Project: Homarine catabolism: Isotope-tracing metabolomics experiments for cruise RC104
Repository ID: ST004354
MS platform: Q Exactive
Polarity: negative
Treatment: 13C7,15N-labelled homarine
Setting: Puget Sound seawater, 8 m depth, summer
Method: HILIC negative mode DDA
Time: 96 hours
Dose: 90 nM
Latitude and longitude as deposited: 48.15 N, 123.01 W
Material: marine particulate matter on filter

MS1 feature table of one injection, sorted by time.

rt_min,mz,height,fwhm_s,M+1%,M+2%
8.44,198.0778,1.5e4,8,-,-
8.44,172.0618,1.5e4,8,-,-
8.44,216.0883,1.3e4,9,-,-
8.47,96.0554,2.5e4,14,-,-
8.49,61.0165,1.0e5,14,-,-
8.49,165.8934,7.5e4,7,-,-
8.49,163.8954,7.4e4,7,-,-
8.49,185.0211,2.9e4,21,-,-
8.49,158.8502,1.5e4,8,-,-
8.49,139.0501,1.4e4,12,-,-
8.51,148.0505,5.9e4,10,-,-
8.51,133.0507,4.8e4,10,-,-
8.51,95.0237,4.1e4,16,-,-
8.51,162.0662,2.9e4,11,-,-
8.51,159.0664,2.9e4,7,-,-
8.51,96.9104,2.7e4,13,-,-
8.51,134.9593,2.1e4,20,-,-
8.51,228.8967,2.1e4,9,-,-
8.51,158.9553,2.0e4,51,-,-
8.51,90.9322,1.5e4,28,-,-
8.53,108.0554,1.9e4,11,-,-
8.57,141.0002,6.8e4,75,-,-
8.57,118.9101,2.4e4,20,-,-
8.59,169.8486,7.0e4,54,-,-
8.59,61.0361,4.5e4,7,-,-
8.59,80.9281,2.5e4,12,-,-
8.59,243.0811,1.8e4,10,-,-
8.59,94.9852,1.6e4,20,-,-
8.59,78.9295,1.6e4,11,-,-
8.59,115.0055,1.4e4,40,-,-
8.59,284.7329,1.4e4,14,-,-
8.61,78.9129,5.7e4,8,-,-
8.61,298.6837,5.0e4,8,-,-
8.61,81.1037,2.4e4,7,-,-
8.61,80.7277,1.8e4,17,-,-
8.61,61.9915,1.7e4,12,-,-
8.63,96.9761,9.0e4,30,-,-
8.63,264.7362,5.2e4,13,-,-
8.63,162.8399,4.9e4,19,-,-
8.63,130.0398,4.5e4,6,-,-
8.63,121.0282,4.1e4,26,-,-
8.63,131.0350,3.9e4,11,-,-
8.63,459.8644,3.4e4,10,-,-
8.63,207.8980,3.1e4,11,-,-
8.63,260.7402,1.8e4,6,-,-
8.65,110.0346,5.7e4,12,-,-
8.65,175.0602,4.3e4,16,-,-
8.65,300.6841,3.9e4,15,-,-
8.65,266.7340,2.1e4,8,-,-
8.65,66.0084,1.9e4,16,-,-
8.65,212.0264,1.5e4,15,-,-
8.67,178.8432,1.1e5,35,-,-
8.67,61.0171,8.3e4,7,-,-
8.67,305.0178,7.0e4,15,-,-
8.67,205.9000,5.5e4,15,-,-
8.67,457.8664,5.3e4,13,-,-
8.67,298.6866,4.4e4,18,-,-
8.67,373.6063,3.4e4,41,-,-
8.67,455.8684,3.3e4,13,-,-
8.67,120.9081,3.2e4,10,-,-
8.67,468.8633,2.8e4,10,-,-
8.67,110.0234,1.4e4,11,-,-
8.69,220.7661,1.0e5,57,-,-
8.69,302.6823,9.1e4,56,-,-
8.69,158.8439,5.1e4,22,-,-
8.69,226.7603,4.4e4,58,-,-
8.69,262.7382,4.3e4,13,-,-
8.69,80.9021,2.8e4,15,-,-
8.69,144.9203,2.4e4,44,-,-
8.69,200.8221,1.9e4,16,-,-
8.69,387.6703,1.8e4,17,-,-
8.69,286.7308,1.4e4,10,-,-
8.71,180.8412,1.0e5,32,-,-
8.71,212.0547,9.1e4,33,-,-
8.71,80.9109,7.1e4,26,-,-
8.71,302.0064,5.0e4,11,-,-
8.71,96.9104,4.2e4,42,-,-
8.71,212.0180,3.9e4,48,-,-
8.71,61.0140,3.2e4,43,-,-
8.71,216.8973,2.8e4,21,-,-
8.71,470.8613,2.8e4,14,-,-
8.71,125.0344,2.7e4,29,-,-
8.71,61.0021,2.5e4,27,-,-
8.71,164.0455,1.5e4,10,-,-
8.74,299.6848,9.5e4,52,-,-
8.74,358.8730,5.9e4,23,-,-
8.74,61.0358,5.6e4,8,-,-
8.74,219.0658,3.8e4,21,-,-
8.74,138.0219,2.8e4,22,-,-
8.74,181.8414,1.4e4,14,-,-
8.74,173.0457,1.3e4,13,-,-
8.76,139.0154,8.1e4,16,-,-
8.76,80.9287,2.6e4,15,-,-
8.76,80.9031,1.4e4,21,-,-
8.78,391.6661,3.9e4,37,-,-
8.78,80.9537,2.5e4,39,-,-
8.78,136.9082,2.3e4,27,-,-
8.78,138.9062,1.6e4,33,-,-
8.80,61.0360,6.6e4,26,-,-
8.80,356.8749,6.5e4,14,-,-
